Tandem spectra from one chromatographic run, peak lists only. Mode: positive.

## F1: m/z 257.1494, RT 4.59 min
* 105.033 -> 999,
* 215.020 -> 772,
* 163.073 -> 469,
* 197.009 -> 464,
* 85.028 -> 429,
* 162.110 -> 409,
* 178.999 -> 344,
* 144.100 -> 205,
* 105.069 -> 159,
* 160.989 -> 155,
* 119.084 -> 95,
* 164.076 -> 87,
* 91.054 -> 85,
* 106.036 -> 84,
* 95.048 -> 82,
* 93.070 -> 73,
* 198.012 -> 62,
* 133.100 -> 53,
* 216.022 -> 49,
* 191.056 -> 48,
* 95.085 -> 47,
* 81.070 -> 47

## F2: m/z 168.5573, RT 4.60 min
* 105.034 -> 999,
* 95.049 -> 411,
* 84.960 -> 365,
* 112.990 -> 281,
* 131.000 -> 213,
* 149.011 -> 182,
* 77.038 -> 175,
* 115.006 -> 157,
* 133.015 -> 107,
* 151.025 -> 84,
* 117.000 -> 52,
* 167.020 -> 51,
* 70.980 -> 48

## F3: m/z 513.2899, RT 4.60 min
* 513.290 -> 999,
* 144.100 -> 256,
* 333.201 -> 208,
* 85.028 -> 204,
* 130.085 -> 197,
* 189.161 -> 91,
* 261.105 -> 83,
* 133.100 -> 68,
* 310.177 -> 62,
* 119.084 -> 59,
* 183.062 -> 56,
* 203.176 -> 52,
* 274.106 -> 52,
* 148.094 -> 49,
* 204.120 -> 46,
* 243.143 -> 45,
* 334.203 -> 42,
* 378.256 -> 40,
* 511.324 -> 37,
* 231.171 -> 37,
* 145.102 -> 34,
* 105.069 -> 32

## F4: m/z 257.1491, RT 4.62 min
* 105.033 -> 999,
* 215.019 -> 603,
* 197.009 -> 424,
* 163.073 -> 358,
* 178.999 -> 215,
* 162.110 -> 152,
* 85.028 -> 134,
* 160.988 -> 100,
* 144.100 -> 89,
* 106.036 -> 88,
* 216.023 -> 63,
* 164.076 -> 54,
* 105.069 -> 48,
* 95.048 -> 48,
* 119.083 -> 41,
* 79.055 -> 36,
* 91.052 -> 35,
* 191.056 -> 34,
* 198.013 -> 34,
* 233.029 -> 34,
* 123.043 -> 27,
* 112.990 -> 26

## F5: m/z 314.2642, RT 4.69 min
* 114.126 -> 999,
* 295.129 -> 654,
* 149.057 -> 506,
* 182.152 -> 372,
* 105.032 -> 250,
* 128.142 -> 235,
* 225.052 -> 218,
* 296.132 -> 153,
* 200.161 -> 119,
* 199.072 -> 117,
* 241.083 -> 115,
* 227.067 -> 70,
* 81.070 -> 57,
* 109.100 -> 57,
* 107.048 -> 56,
* 129.068 -> 56,
* 198.064 -> 55,
* 95.084 -> 52,
* 197.056 -> 51,
* 150.061 -> 50,
* 213.051 -> 50,
* 140.107 -> 48

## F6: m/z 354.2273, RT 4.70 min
* 354.227 -> 999,
* 352.211 -> 668,
* 351.207 -> 256,
* 247.084 -> 228,
* 335.212 -> 227,
* 307.236 -> 222,
* 283.120 -> 212,
* 133.098 -> 200,
* 95.085 -> 195,
* 334.203 -> 182,
* 187.109 -> 166,
* 235.092 -> 164,
* 217.075 -> 154,
* 352.177 -> 142,
* 107.049 -> 133,
* 147.114 -> 127,
* 329.116 -> 126,
* 161.130 -> 120,
* 135.120 -> 118,
* 334.235 -> 117,
* 184.134 -> 112,
* 265.119 -> 112

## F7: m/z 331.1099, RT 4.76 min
* 149.057 -> 999,
* 331.109 -> 418,
* 225.127 -> 347,
* 105.032 -> 320,
* 208.168 -> 156,
* 226.134 -> 98,
* 131.087 -> 82,
* 139.019 -> 80,
* 150.061 -> 80,
* 95.085 -> 77,
* 93.072 -> 75,
* 119.084 -> 61,
* 263.073 -> 61,
* 107.085 -> 59,
* 329.218 -> 58,
* 227.124 -> 58,
* 123.116 -> 56,
* 266.154 -> 53,
* 141.127 -> 53,
* 123.079 -> 50,
* 107.052 -> 50,
* 302.099 -> 50

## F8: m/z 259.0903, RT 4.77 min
* 245.066 -> 999,
* 227.056 -> 378,
* 162.112 -> 224,
* 85.029 -> 211,
* 189.041 -> 169,
* 234.949 -> 158,
* 144.099 -> 157,
* 171.029 -> 141,
* 209.048 -> 137,
* 238.138 -> 136,
* 201.039 -> 123,
* 207.051 -> 116,
* 246.068 -> 114,
* 252.957 -> 112,
* 107.085 -> 105,
* 219.119 -> 103,
* 95.085 -> 86,
* 228.124 -> 83,
* 105.068 -> 82,
* 211.123 -> 81,
* 153.021 -> 78,
* 133.098 -> 77

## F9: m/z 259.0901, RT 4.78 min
* 245.067 -> 999,
* 227.056 -> 450,
* 85.028 -> 403,
* 234.944 -> 329,
* 162.111 -> 298,
* 189.040 -> 257,
* 209.044 -> 225,
* 107.084 -> 172,
* 171.033 -> 166,
* 81.070 -> 159,
* 220.127 -> 148,
* 153.020 -> 140,
* 95.085 -> 131,
* 79.055 -> 122,
* 229.129 -> 122,
* 144.099 -> 111,
* 135.080 -> 110,
* 259.092 -> 107,
* 119.084 -> 102,
* 109.101 -> 100,
* 247.144 -> 100,
* 207.047 -> 100

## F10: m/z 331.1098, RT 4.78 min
* 149.057 -> 999,
* 331.109 -> 634,
* 105.032 -> 342,
* 150.060 -> 138,
* 107.085 -> 101,
* 162.109 -> 78,
* 133.100 -> 77,
* 95.084 -> 65,
* 123.080 -> 62,
* 225.125 -> 59,
* 93.069 -> 58,
* 177.083 -> 53,
* 227.059 -> 53,
* 109.099 -> 52,
* 329.137 -> 50,
* 229.126 -> 48,
* 97.065 -> 48,
* 175.072 -> 46,
* 135.117 -> 46,
* 121.100 -> 45,
* 145.099 -> 43,
* 106.037 -> 43

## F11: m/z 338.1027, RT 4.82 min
* 142.158 -> 999,
* 336.248 -> 379,
* 338.102 -> 343,
* 318.233 -> 222,
* 336.214 -> 200,
* 210.132 -> 121,
* 209.127 -> 116,
* 215.019 -> 99,
* 119.085 -> 91,
* 109.100 -> 88,
* 123.054 -> 83,
* 267.085 -> 83,
* 105.069 -> 82,
* 121.062 -> 79,
* 335.210 -> 76,
* 85.029 -> 74,
* 155.086 -> 72,
* 228.145 -> 70,
* 227.060 -> 69,
* 319.247 -> 69,
* 121.100 -> 68,
* 189.038 -> 68

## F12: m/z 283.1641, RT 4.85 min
* 223.114 -> 999,
* 107.048 -> 668,
* 232.119 -> 644,
* 214.110 -> 344,
* 151.051 -> 229,
* 241.124 -> 217,
* 205.103 -> 182,
* 169.068 -> 166,
* 147.115 -> 116,
* 195.082 -> 106,
* 202.091 -> 88,
* 145.101 -> 80,
* 105.069 -> 77,
* 147.079 -> 73,
* 196.094 -> 69,
* 189.083 -> 63,
* 204.087 -> 63,
* 182.075 -> 63,
* 190.092 -> 62,
* 192.113 -> 59,
* 176.076 -> 58,
* 95.085 -> 58

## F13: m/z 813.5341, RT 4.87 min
* 353.241 -> 999,
* 389.262 -> 711,
* 371.252 -> 479,
* 407.272 -> 466,
* 354.245 -> 268,
* 390.266 -> 195,
* 369.236 -> 154,
* 408.276 -> 135,
* 372.255 -> 127,
* 335.231 -> 120,
* 387.246 -> 117,
* 307.237 -> 102,
* 243.134 -> 77,
* 370.240 -> 56,
* 405.256 -> 51,
* 351.225 -> 43,
* 388.250 -> 41,
* 271.165 -> 35,
* 245.150 -> 35,
* 355.248 -> 33,
* 325.247 -> 33,
* 336.235 -> 32

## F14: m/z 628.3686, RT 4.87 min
* 434.243 -> 999,
* 425.238 -> 717,
* 416.233 -> 645,
* 353.242 -> 640,
* 417.240 -> 571,
* 434.745 -> 547,
* 408.236 -> 474,
* 442.239 -> 403,
* 425.740 -> 385,
* 399.230 -> 349,
* 416.735 -> 348,
* 435.249 -> 346,
* 426.244 -> 334,
* 417.742 -> 275,
* 461.212 -> 272,
* 628.369 -> 251,
* 408.736 -> 248,
* 407.228 -> 237,
* 371.251 -> 206,
* 442.742 -> 200,
* 443.204 -> 185,
* 399.732 -> 176

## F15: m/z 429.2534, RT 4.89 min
* 429.254 -> 999,
* 427.238 -> 608,
* 353.241 -> 39,
* 354.244 -> 15,
* 409.198 -> 13

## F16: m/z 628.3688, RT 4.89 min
* 434.243 -> 999,
* 425.238 -> 751,
* 353.241 -> 697,
* 416.233 -> 694,
* 417.240 -> 675,
* 434.746 -> 557,
* 408.235 -> 519,
* 442.240 -> 458,
* 425.740 -> 427,
* 399.231 -> 407,
* 416.735 -> 398,
* 435.249 -> 398,
* 426.244 -> 358,
* 628.370 -> 330,
* 417.742 -> 301,
* 408.738 -> 296,
* 461.213 -> 276,
* 407.228 -> 270,
* 371.252 -> 243,
* 443.203 -> 205,
* 442.742 -> 204,
* 399.732 -> 194

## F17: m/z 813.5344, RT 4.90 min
* 353.242 -> 999,
* 389.262 -> 677,
* 371.252 -> 450,
* 407.272 -> 437,
* 354.245 -> 266,
* 390.266 -> 193,
* 372.255 -> 125,
* 408.275 -> 124,
* 335.231 -> 115,
* 307.237 -> 105,
* 369.236 -> 91,
* 243.134 -> 80,
* 387.246 -> 60,
* 370.239 -> 43,
* 325.247 -> 35,
* 336.234 -> 31,
* 355.248 -> 31,
* 245.149 -> 29,
* 271.165 -> 28,
* 351.226 -> 27,
* 388.250 -> 26,
* 308.240 -> 26

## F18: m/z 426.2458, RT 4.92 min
* 353.241 -> 999,
* 307.237 -> 390,
* 243.134 -> 366,
* 335.231 -> 291,
* 371.252 -> 271,
* 354.245 -> 230,
* 213.161 -> 175,
* 147.115 -> 154,
* 424.302 -> 126,
* 406.323 -> 114,
* 245.148 -> 112,
* 197.129 -> 109,
* 199.146 -> 103,
* 423.230 -> 101,
* 145.099 -> 98,
* 423.317 -> 96,
* 231.171 -> 92,
* 159.115 -> 91,
* 336.234 -> 87,
* 271.165 -> 83,
* 191.104 -> 81,
* 107.085 -> 81

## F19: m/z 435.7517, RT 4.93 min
* 433.248 -> 999,
* 433.212 -> 665,
* 123.053 -> 168,
* 319.181 -> 140,
* 141.066 -> 135,
* 139.048 -> 105,
* 133.100 -> 104,
* 417.254 -> 94,
* 142.158 -> 93,
* 419.288 -> 90,
* 124.084 -> 80,
* 175.106 -> 75,
* 107.086 -> 64,
* 317.131 -> 63,
* 147.115 -> 62,
* 125.094 -> 55,
* 131.083 -> 54,
* 165.132 -> 53,
* 97.100 -> 48,
* 247.081 -> 48,
* 107.051 -> 48,
* 121.099 -> 48

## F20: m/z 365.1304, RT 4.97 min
* 346.270 -> 999,
* 365.130 -> 577,
* 363.212 -> 449,
* 347.268 -> 251,
* 348.268 -> 122,
* 180.985 -> 100,
* 128.143 -> 90,
* 147.112 -> 90,
* 119.083 -> 89,
* 247.082 -> 87,
* 107.085 -> 86,
* 294.236 -> 86,
* 131.082 -> 84,
* 152.992 -> 83,
* 362.268 -> 81,
* 125.094 -> 79,
* 193.102 -> 75,
* 161.132 -> 74,
* 197.010 -> 70,
* 229.073 -> 70,
* 363.262 -> 69,
* 132.008 -> 68

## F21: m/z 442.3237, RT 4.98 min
* 442.324 -> 999,
* 424.312 -> 178,
* 440.329 -> 119,
* 142.157 -> 106,
* 425.319 -> 90,
* 440.266 -> 63,
* 95.086 -> 63,
* 440.225 -> 59,
* 149.056 -> 58,
* 387.197 -> 54,
* 247.084 -> 51,
* 233.071 -> 51,
* 158.117 -> 50,
* 439.229 -> 50,
* 137.095 -> 48,
* 159.113 -> 47,
* 439.302 -> 46,
* 172.133 -> 45,
* 144.102 -> 44,
* 215.022 -> 41,
* 119.085 -> 38,
* 135.078 -> 37

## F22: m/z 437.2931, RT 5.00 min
* 435.265 -> 999,
* 437.293 -> 854,
* 141.064 -> 491,
* 123.054 -> 438,
* 419.284 -> 109,
* 418.321 -> 97,
* 204.042 -> 61,
* 434.251 -> 61,
* 420.284 -> 55,
* 125.095 -> 53,
* 124.086 -> 46,
* 419.328 -> 44,
* 97.101 -> 39,
* 109.100 -> 39,
* 139.111 -> 39,
* 107.084 -> 35,
* 249.145 -> 33,
* 142.069 -> 32,
* 417.262 -> 31,
* 124.057 -> 31,
* 434.309 -> 30,
* 145.099 -> 30

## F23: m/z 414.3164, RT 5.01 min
* 242.208 -> 999,
* 272.181 -> 840,
* 230.117 -> 334,
* 412.347 -> 265,
* 228.193 -> 224,
* 142.158 -> 213,
* 387.199 -> 190,
* 243.212 -> 187,
* 414.315 -> 185,
* 273.184 -> 159,
* 369.190 -> 159,
* 247.079 -> 152,
* 224.198 -> 138,
* 240.190 -> 123,
* 236.159 -> 116,
* 137.093 -> 111,
* 184.113 -> 108,
* 109.101 -> 106,
* 161.130 -> 96,
* 112.074 -> 88,
* 145.101 -> 87,
* 182.187 -> 85

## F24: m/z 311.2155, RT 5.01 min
* 296.254 -> 999,
* 278.243 -> 468,
* 149.058 -> 291,
* 105.033 -> 200,
* 107.085 -> 135,
* 121.100 -> 135,
* 95.085 -> 134,
* 109.100 -> 115,
* 250.249 -> 109,
* 93.069 -> 103,
* 141.125 -> 99,
* 135.115 -> 98,
* 166.953 -> 98,
* 125.095 -> 87,
* 297.258 -> 85,
* 81.068 -> 83,
* 291.236 -> 82,
* 133.101 -> 76,
* 140.106 -> 74,
* 168.172 -> 67,
* 149.096 -> 62,
* 131.083 -> 61

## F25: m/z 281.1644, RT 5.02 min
* 211.072 -> 999,
* 199.071 -> 197,
* 225.087 -> 187,
* 107.048 -> 172,
* 133.064 -> 166,
* 197.054 -> 105,
* 213.088 -> 95,
* 212.075 -> 94,
* 239.104 -> 90,
* 147.078 -> 79,
* 183.078 -> 73,
* 129.068 -> 72,
* 165.067 -> 65,
* 117.069 -> 62,
* 155.085 -> 59,
* 105.069 -> 58,
* 105.033 -> 58,
* 131.085 -> 52,
* 91.052 -> 50,
* 221.095 -> 48,
* 123.044 -> 46,
* 210.062 -> 45

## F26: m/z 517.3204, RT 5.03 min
* 517.318 -> 999,
* 261.105 -> 262,
* 337.231 -> 255,
* 515.292 -> 191,
* 85.028 -> 178,
* 515.254 -> 169,
* 142.937 -> 101,
* 144.100 -> 87,
* 338.235 -> 74,
* 514.327 -> 70,
* 514.378 -> 63,
* 235.202 -> 58,
* 109.101 -> 56,
* 130.086 -> 56,
* 253.212 -> 55,
* 133.098 -> 50,
* 95.085 -> 49,
* 502.348 -> 37,
* 501.308 -> 37,
* 123.115 -> 37,
* 145.100 -> 35,
* 456.311 -> 33

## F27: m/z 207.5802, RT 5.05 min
* 181.062 -> 999,
* 169.057 -> 971,
* 178.062 -> 771,
* 196.073 -> 695,
* 152.029 -> 639,
* 197.009 -> 436,
* 105.033 -> 396,
* 146.030 -> 393,
* 174.982 -> 391,
* 187.068 -> 309,
* 155.034 -> 301,
* 84.959 -> 249,
* 178.998 -> 236,
* 184.968 -> 192,
* 160.989 -> 191,
* 91.054 -> 183,
* 159.035 -> 167,
* 156.971 -> 160,
* 117.069 -> 154,
* 166.044 -> 150,
* 143.024 -> 140,
* 168.050 -> 131

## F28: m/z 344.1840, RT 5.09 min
* 209.133 -> 999,
* 344.184 -> 500,
* 240.193 -> 426,
* 111.026 -> 382,
* 105.033 -> 341,
* 163.072 -> 309,
* 97.010 -> 306,
* 194.188 -> 274,
* 255.136 -> 145,
* 149.058 -> 142,
* 298.181 -> 135,
* 140.142 -> 112,
* 195.117 -> 105,
* 93.069 -> 104,
* 105.069 -> 104,
* 121.027 -> 103,
* 210.134 -> 102,
* 211.068 -> 95,
* 155.086 -> 91,
* 109.100 -> 87,
* 165.049 -> 84,
* 123.077 -> 82

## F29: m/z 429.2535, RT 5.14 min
* 429.254 -> 999,
* 355.256 -> 98,
* 371.253 -> 49,
* 356.261 -> 33,
* 353.242 -> 28,
* 427.213 -> 27,
* 373.263 -> 26,
* 85.029 -> 18,
* 372.256 -> 16,
* 335.235 -> 13,
* 125.095 -> 12,
* 159.115 -> 12,
* 245.150 -> 11,
* 387.198 -> 11,
* 230.118 -> 11,
* 107.085 -> 11,
* 426.246 -> 10,
* 95.085 -> 9,
* 337.241 -> 9,
* 185.128 -> 9,
* 105.032 -> 9,
* 119.085 -> 9

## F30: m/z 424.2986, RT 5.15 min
* 371.252 -> 999,
* 355.257 -> 908,
* 353.241 -> 358,
* 372.255 -> 286,
* 356.260 -> 183,
* 335.231 -> 150,
* 406.325 -> 135,
* 373.264 -> 114,
* 245.150 -> 100,
* 213.161 -> 92,
* 354.243 -> 88,
* 422.289 -> 69,
* 159.115 -> 64,
* 421.286 -> 62,
* 145.098 -> 62,
* 142.158 -> 56,
* 337.247 -> 53,
* 229.155 -> 52,
* 211.144 -> 50,
* 421.248 -> 48,
* 172.131 -> 48,
* 247.166 -> 47

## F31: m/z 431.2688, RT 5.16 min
* 431.269 -> 999,
* 429.254 -> 942,
* 355.257 -> 161,
* 356.260 -> 69,
* 411.213 -> 42,
* 357.262 -> 28

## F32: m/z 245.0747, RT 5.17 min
* 224.122 -> 999,
* 105.069 -> 549,
* 97.967 -> 398,
* 170.076 -> 380,
* 159.114 -> 360,
* 203.056 -> 342,
* 145.098 -> 332,
* 107.085 -> 330,
* 169.066 -> 323,
* 206.111 -> 316,
* 157.099 -> 311,
* 223.113 -> 309,
* 193.036 -> 290,
* 171.115 -> 288,
* 215.116 -> 286,
* 217.071 -> 276,
* 131.084 -> 274,
* 175.025 -> 270,
* 197.102 -> 266,
* 81.070 -> 266,
* 143.083 -> 255,
* 119.084 -> 252

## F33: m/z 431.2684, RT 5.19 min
* 431.269 -> 999,
* 355.258 -> 188,
* 429.251 -> 124,
* 356.260 -> 72,
* 411.214 -> 47,
* 357.264 -> 29,
* 412.217 -> 20,
* 147.114 -> 17,
* 213.160 -> 16,
* 227.175 -> 16,
* 199.145 -> 15,
* 245.146 -> 15,
* 119.085 -> 13,
* 159.114 -> 12,
* 393.203 -> 12,
* 227.130 -> 11,
* 125.094 -> 11,
* 145.099 -> 11,
* 255.205 -> 11,
* 133.099 -> 11,
* 254.197 -> 11,
* 161.132 -> 10

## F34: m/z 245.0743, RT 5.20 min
* 224.121 -> 999,
* 170.075 -> 590,
* 105.069 -> 534,
* 206.111 -> 398,
* 107.084 -> 374,
* 215.115 -> 336,
* 119.084 -> 335,
* 145.099 -> 334,
* 233.126 -> 315,
* 159.114 -> 296,
* 169.067 -> 293,
* 196.092 -> 289,
* 97.967 -> 273,
* 203.056 -> 273,
* 183.084 -> 267,
* 197.100 -> 266,
* 131.084 -> 235,
* 93.070 -> 221,
* 176.076 -> 213,
* 193.035 -> 212,
* 190.091 -> 209,
* 81.069 -> 206

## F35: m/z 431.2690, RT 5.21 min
* 431.269 -> 999,
* 355.257 -> 97,
* 429.225 -> 54,
* 356.261 -> 42,
* 429.252 -> 42,
* 411.213 -> 37,
* 357.265 -> 26,
* 242.209 -> 25,
* 159.113 -> 17,
* 196.206 -> 17,
* 213.163 -> 15,
* 245.140 -> 14,
* 199.144 -> 14,
* 107.085 -> 13,
* 139.048 -> 13,
* 254.197 -> 13,
* 147.113 -> 13,
* 145.100 -> 13,
* 125.096 -> 13,
* 135.116 -> 12,
* 133.100 -> 12,
* 163.110 -> 11

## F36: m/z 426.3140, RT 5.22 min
* 355.256 -> 999,
* 356.261 -> 318,
* 242.207 -> 197,
* 245.149 -> 99,
* 373.267 -> 92,
* 213.161 -> 86,
* 159.114 -> 84,
* 196.202 -> 84,
* 199.146 -> 71,
* 147.114 -> 67,
* 424.312 -> 64,
* 423.314 -> 60,
* 247.163 -> 56,
* 107.085 -> 54,
* 319.239 -> 52,
* 337.248 -> 51,
* 135.116 -> 49,
* 227.176 -> 48,
* 255.204 -> 48,
* 426.320 -> 48,
* 105.069 -> 47,
* 193.118 -> 45

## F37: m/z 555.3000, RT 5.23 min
* 555.300 -> 999,
* 333.201 -> 229,
* 85.028 -> 203,
* 130.084 -> 151,
* 144.100 -> 117,
* 189.161 -> 78,
* 274.107 -> 75,
* 183.063 -> 62,
* 164.035 -> 62,
* 334.204 -> 55,
* 122.025 -> 54,
* 203.176 -> 53,
* 133.099 -> 51,
* 119.084 -> 48,
* 243.142 -> 48,
* 378.258 -> 45,
* 394.288 -> 36,
* 426.262 -> 35,
* 231.171 -> 32,
* 337.100 -> 30,
* 553.294 -> 28,
* 105.069 -> 27

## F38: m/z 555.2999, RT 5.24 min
* 555.301 -> 999,
* 85.028 -> 237,
* 333.201 -> 223,
* 130.084 -> 154,
* 144.100 -> 115,
* 189.161 -> 98,
* 553.311 -> 89,
* 166.083 -> 88,
* 243.139 -> 87,
* 119.084 -> 85,
* 337.099 -> 85,
* 274.105 -> 77,
* 133.099 -> 70,
* 335.231 -> 65,
* 353.243 -> 62,
* 203.177 -> 59,
* 183.062 -> 56,
* 307.236 -> 50,
* 552.318 -> 50,
* 164.035 -> 48,
* 334.205 -> 46,
* 553.374 -> 45

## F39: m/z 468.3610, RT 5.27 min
* 468.361 -> 999,
* 172.131 -> 552,
* 154.120 -> 350,
* 142.157 -> 313,
* 326.228 -> 208,
* 296.254 -> 109,
* 465.272 -> 101,
* 227.124 -> 93,
* 466.341 -> 79,
* 173.134 -> 68,
* 327.229 -> 68,
* 158.116 -> 66,
* 261.104 -> 62,
* 465.242 -> 58,
* 466.281 -> 54,
* 155.124 -> 48,
* 163.107 -> 44,
* 137.094 -> 41,
* 125.095 -> 40,
* 109.100 -> 38,
* 465.327 -> 37,
* 245.134 -> 36

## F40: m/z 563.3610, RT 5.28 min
* 563.362 -> 999,
* 561.330 -> 234,
* 561.235 -> 70,
* 447.260 -> 36,
* 560.319 -> 35,
* 227.125 -> 27,
* 323.179 -> 23,
* 261.104 -> 19,
* 337.099 -> 17,
* 445.252 -> 17,
* 543.320 -> 16,
* 189.109 -> 15,
* 363.205 -> 15,
* 125.095 -> 13,
* 503.287 -> 12,
* 506.311 -> 11,
* 277.173 -> 11,
* 421.255 -> 11,
* 245.133 -> 10,
* 320.130 -> 10,
* 321.164 -> 9,
* 505.302 -> 9

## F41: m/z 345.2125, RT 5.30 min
* 285.192 -> 999,
* 284.196 -> 453,
* 345.211 -> 407,
* 146.058 -> 390,
* 219.073 -> 261,
* 206.066 -> 204,
* 286.197 -> 175,
* 147.054 -> 166,
* 184.074 -> 156,
* 105.033 -> 136,
* 161.069 -> 126,
* 163.073 -> 123,
* 187.083 -> 121,
* 172.038 -> 102,
* 216.060 -> 95,
* 162.053 -> 92,
* 205.059 -> 89,
* 207.074 -> 78,
* 160.060 -> 67,
* 201.064 -> 62,
* 170.058 -> 61,
* 316.117 -> 59

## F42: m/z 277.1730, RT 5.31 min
* 277.173 -> 999,
* 234.947 -> 206,
* 95.084 -> 85,
* 271.117 -> 75,
* 81.069 -> 70,
* 225.127 -> 69,
* 105.069 -> 68,
* 133.101 -> 68,
* 93.069 -> 60,
* 197.102 -> 58,
* 123.037 -> 58,
* 207.049 -> 57,
* 252.961 -> 54,
* 119.085 -> 53,
* 121.102 -> 50,
* 145.098 -> 46,
* 79.055 -> 44,
* 107.083 -> 44,
* 269.101 -> 42,
* 149.132 -> 40,
* 236.947 -> 38,
* 161.130 -> 38

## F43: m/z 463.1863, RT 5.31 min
* 463.187 -> 999,
* 347.106 -> 176,
* 461.277 -> 131,
* 233.074 -> 45,
* 348.109 -> 39,
* 460.327 -> 35,
* 446.323 -> 35,
* 460.272 -> 27,
* 172.131 -> 23,
* 158.115 -> 23,
* 443.273 -> 19,
* 107.086 -> 16,
* 461.168 -> 16,
* 109.100 -> 15,
* 447.318 -> 14,
* 255.158 -> 13,
* 245.136 -> 12,
* 443.245 -> 12,
* 121.100 -> 12,
* 170.114 -> 12,
* 243.078 -> 12,
* 444.280 -> 12

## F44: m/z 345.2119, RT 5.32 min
* 285.193 -> 999,
* 284.197 -> 385,
* 345.211 -> 341,
* 146.058 -> 338,
* 147.054 -> 225,
* 219.073 -> 196,
* 206.066 -> 187,
* 286.196 -> 156,
* 184.074 -> 153,
* 161.069 -> 119,
* 105.032 -> 111,
* 216.062 -> 99,
* 163.074 -> 89,
* 162.053 -> 86,
* 187.083 -> 76,
* 170.058 -> 72,
* 185.071 -> 72,
* 172.037 -> 68,
* 207.074 -> 57,
* 282.181 -> 53,
* 201.063 -> 51,
* 205.059 -> 51

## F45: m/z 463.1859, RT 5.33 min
* 463.187 -> 999,
* 347.105 -> 195,
* 461.278 -> 117,
* 461.328 -> 40,
* 460.327 -> 34,
* 243.081 -> 32,
* 348.109 -> 31,
* 233.076 -> 27,
* 460.265 -> 23,
* 443.273 -> 23,
* 166.070 -> 22,
* 125.095 -> 21,
* 446.317 -> 19,
* 158.118 -> 16,
* 170.116 -> 14,
* 121.100 -> 14,
* 119.085 -> 14,
* 255.154 -> 14,
* 135.114 -> 13,
* 93.069 -> 12,
* 109.102 -> 12,
* 444.281 -> 12

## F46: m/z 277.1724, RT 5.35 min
* 277.173 -> 999,
* 234.947 -> 241,
* 81.070 -> 162,
* 95.085 -> 158,
* 93.069 -> 135,
* 107.084 -> 135,
* 105.068 -> 126,
* 271.118 -> 120,
* 91.053 -> 117,
* 252.954 -> 88,
* 121.100 -> 87,
* 109.100 -> 81,
* 119.084 -> 80,
* 67.054 -> 76,
* 144.059 -> 76,
* 161.130 -> 72,
* 227.058 -> 72,
* 184.091 -> 71,
* 143.053 -> 70,
* 149.094 -> 67,
* 137.050 -> 61,
* 145.100 -> 61

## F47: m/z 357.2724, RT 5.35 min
* 355.240 -> 999,
* 95.086 -> 555,
* 105.034 -> 537,
* 357.268 -> 537,
* 355.275 -> 520,
* 163.074 -> 496,
* 121.099 -> 495,
* 341.255 -> 485,
* 161.133 -> 465,
* 147.114 -> 452,
* 201.159 -> 422,
* 159.113 -> 416,
* 133.098 -> 402,
* 107.085 -> 375,
* 119.085 -> 327,
* 109.099 -> 289,
* 123.079 -> 281,
* 301.090 -> 265,
* 337.197 -> 265,
* 215.019 -> 262,
* 145.098 -> 247,
* 149.130 -> 237

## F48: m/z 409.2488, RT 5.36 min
* 409.249 -> 999,
* 407.233 -> 226,
* 407.317 -> 112,
* 406.288 -> 80,
* 389.219 -> 75,
* 145.100 -> 74,
* 159.115 -> 73,
* 407.288 -> 64,
* 85.027 -> 64,
* 353.244 -> 60,
* 247.081 -> 59,
* 121.100 -> 59,
* 95.082 -> 58,
* 365.156 -> 57,
* 114.065 -> 57,
* 388.275 -> 53,
* 109.100 -> 48,
* 335.232 -> 48,
* 390.288 -> 48,
* 213.161 -> 44,
* 269.137 -> 44,
* 389.281 -> 44

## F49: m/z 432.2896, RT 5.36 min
* 137.044 -> 999,
* 136.060 -> 981,
* 432.291 -> 228,
* 139.048 -> 133,
* 430.258 -> 67,
* 138.048 -> 52,
* 415.264 -> 43,
* 414.281 -> 42,
* 429.262 -> 35,
* 121.039 -> 31,
* 416.311 -> 28,
* 107.084 -> 27,
* 121.099 -> 27,
* 109.101 -> 27,
* 125.094 -> 25,
* 389.210 -> 25,
* 95.083 -> 25,
* 279.228 -> 25,
* 417.268 -> 25,
* 153.125 -> 23,
* 127.111 -> 22,
* 263.078 -> 22

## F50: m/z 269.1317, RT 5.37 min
* 267.153 -> 999,
* 104.070 -> 702,
* 269.133 -> 304,
* 249.142 -> 296,
* 107.085 -> 140,
* 215.021 -> 135,
* 95.085 -> 120,
* 237.060 -> 118,
* 93.069 -> 114,
* 201.040 -> 109,
* 146.998 -> 103,
* 105.035 -> 95,
* 225.096 -> 94,
* 110.067 -> 93,
* 128.983 -> 92,
* 159.115 -> 90,
* 167.055 -> 89,
* 219.052 -> 87,
* 209.116 -> 85,
* 133.101 -> 83,
* 145.101 -> 72,
* 121.100 -> 70

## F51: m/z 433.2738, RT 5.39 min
* 137.044 -> 999,
* 139.048 -> 807,
* 136.060 -> 747,
* 121.038 -> 90,
* 138.046 -> 82,
* 140.051 -> 65,
* 431.236 -> 65,
* 417.267 -> 64,
* 279.225 -> 41,
* 141.126 -> 37,
* 125.094 -> 35,
* 415.265 -> 34,
* 83.086 -> 32,
* 389.217 -> 30,
* 414.271 -> 25,
* 111.080 -> 23,
* 416.309 -> 23,
* 157.085 -> 22,
* 107.085 -> 22,
* 121.099 -> 20,
* 135.115 -> 20,
* 93.069 -> 20

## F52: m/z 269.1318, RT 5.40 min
* 267.153 -> 999,
* 209.114 -> 791,
* 104.071 -> 656,
* 269.130 -> 420,
* 249.143 -> 245,
* 237.059 -> 212,
* 219.051 -> 200,
* 135.045 -> 151,
* 81.069 -> 144,
* 146.996 -> 143,
* 95.085 -> 142,
* 217.073 -> 133,
* 107.083 -> 131,
* 126.972 -> 129,
* 105.070 -> 119,
* 210.114 -> 119,
* 110.977 -> 112,
* 183.030 -> 110,
* 153.053 -> 101,
* 203.057 -> 101,
* 145.101 -> 98,
* 109.065 -> 96

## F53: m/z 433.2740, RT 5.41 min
* 139.048 -> 999,
* 137.044 -> 836,
* 136.060 -> 439,
* 121.039 -> 158,
* 431.233 -> 94,
* 417.266 -> 74,
* 415.264 -> 61,
* 83.085 -> 57,
* 140.052 -> 54,
* 138.045 -> 52,
* 431.266 -> 52,
* 141.126 -> 34,
* 279.226 -> 31,
* 111.079 -> 30,
* 414.280 -> 27,
* 149.130 -> 26,
* 135.113 -> 26,
* 121.101 -> 25,
* 93.069 -> 24,
* 119.034 -> 24,
* 261.220 -> 23,
* 157.086 -> 23

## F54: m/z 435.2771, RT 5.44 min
* 137.044 -> 999,
* 136.060 -> 568,
* 139.048 -> 268,
* 433.249 -> 249,
* 432.290 -> 133,
* 433.289 -> 89,
* 138.046 -> 56,
* 415.262 -> 53,
* 121.038 -> 44,
* 95.085 -> 32,
* 279.231 -> 30,
* 140.052 -> 29,
* 149.130 -> 27,
* 432.239 -> 22,
* 93.071 -> 22,
* 367.175 -> 21,
* 119.035 -> 20,
* 416.306 -> 20,
* 123.116 -> 20

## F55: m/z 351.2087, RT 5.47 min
* 351.208 -> 999,
* 349.193 -> 239,
* 335.183 -> 191,
* 291.186 -> 146,
* 349.286 -> 140,
* 333.286 -> 134,
* 93.070 -> 79,
* 109.101 -> 69,
* 105.035 -> 68,
* 348.278 -> 67,
* 107.085 -> 57,
* 121.100 -> 52,
* 317.169 -> 52,
* 135.113 -> 49,
* 133.099 -> 46,
* 161.132 -> 45,
* 296.253 -> 42,
* 331.269 -> 39,
* 333.196 -> 38,
* 217.073 -> 36,
* 135.081 -> 35,
* 187.063 -> 35

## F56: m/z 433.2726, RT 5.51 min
* 137.044 -> 999,
* 133.063 -> 143,
* 415.263 -> 91,
* 138.046 -> 73,
* 416.267 -> 30,
* 431.234 -> 25

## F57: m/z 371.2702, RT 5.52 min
* 371.269 -> 999,
* 355.257 -> 191,
* 337.246 -> 188,
* 353.194 -> 182,
* 335.185 -> 161,
* 369.253 -> 138,
* 147.116 -> 123,
* 159.115 -> 121,
* 109.100 -> 109,
* 105.033 -> 88,
* 161.132 -> 81,
* 173.129 -> 78,
* 105.068 -> 75,
* 95.085 -> 71,
* 135.116 -> 69,
* 107.084 -> 68,
* 133.099 -> 67,
* 369.201 -> 66,
* 132.008 -> 61,
* 121.062 -> 60,
* 145.099 -> 59,
* 356.259 -> 59

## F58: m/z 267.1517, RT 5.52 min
* 267.152 -> 999,
* 224.120 -> 262,
* 249.141 -> 167,
* 159.116 -> 123,
* 233.129 -> 111,
* 131.082 -> 101,
* 105.069 -> 96,
* 161.126 -> 96,
* 206.107 -> 94,
* 119.085 -> 90,
* 98.986 -> 87,
* 145.100 -> 86,
* 209.051 -> 86,
* 169.100 -> 85,
* 147.113 -> 84,
* 187.020 -> 84,
* 215.115 -> 84,
* 121.099 -> 81,
* 107.085 -> 79,
* 226.121 -> 77,
* 93.070 -> 75,
* 135.081 -> 70

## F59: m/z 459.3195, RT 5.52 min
* 459.320 -> 999,
* 457.308 -> 118,
* 457.255 -> 57,
* 456.321 -> 53,
* 355.259 -> 51,
* 447.235 -> 48,
* 168.062 -> 37,
* 429.224 -> 33,
* 444.262 -> 30,
* 456.274 -> 29,
* 337.245 -> 25,
* 320.184 -> 25,
* 159.114 -> 23,
* 431.252 -> 23,
* 121.099 -> 23,
* 439.327 -> 22,
* 133.098 -> 20,
* 170.113 -> 18,
* 147.116 -> 18,
* 109.100 -> 18,
* 135.116 -> 17,
* 448.240 -> 16

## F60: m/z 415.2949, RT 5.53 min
* 415.296 -> 999,
* 413.261 -> 275,
* 353.195 -> 30,
* 133.099 -> 29,
* 145.097 -> 29,
* 400.311 -> 29,
* 125.094 -> 27,
* 157.099 -> 25,
* 119.082 -> 25,
* 381.308 -> 24,
* 355.257 -> 21,
* 107.082 -> 20,
* 123.081 -> 20,
* 121.098 -> 20,
* 85.027 -> 19,
* 95.085 -> 19,
* 105.069 -> 18,
* 135.115 -> 18,
* 161.128 -> 18,
* 151.111 -> 17,
* 261.106 -> 17,
* 163.145 -> 15

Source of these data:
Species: Homo sapiens
Acquired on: impact
Preparation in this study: C18 reversed-phase UHPLC on a Bruker Maxis Impact, positive polarity LC-MS/MS. Solvent blanks, standard mixes and swab blanks run alongside samples.
Run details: method: C18 RP-UHPLC, positive mode, Bruker Maxis Impact; material: Stool
Title: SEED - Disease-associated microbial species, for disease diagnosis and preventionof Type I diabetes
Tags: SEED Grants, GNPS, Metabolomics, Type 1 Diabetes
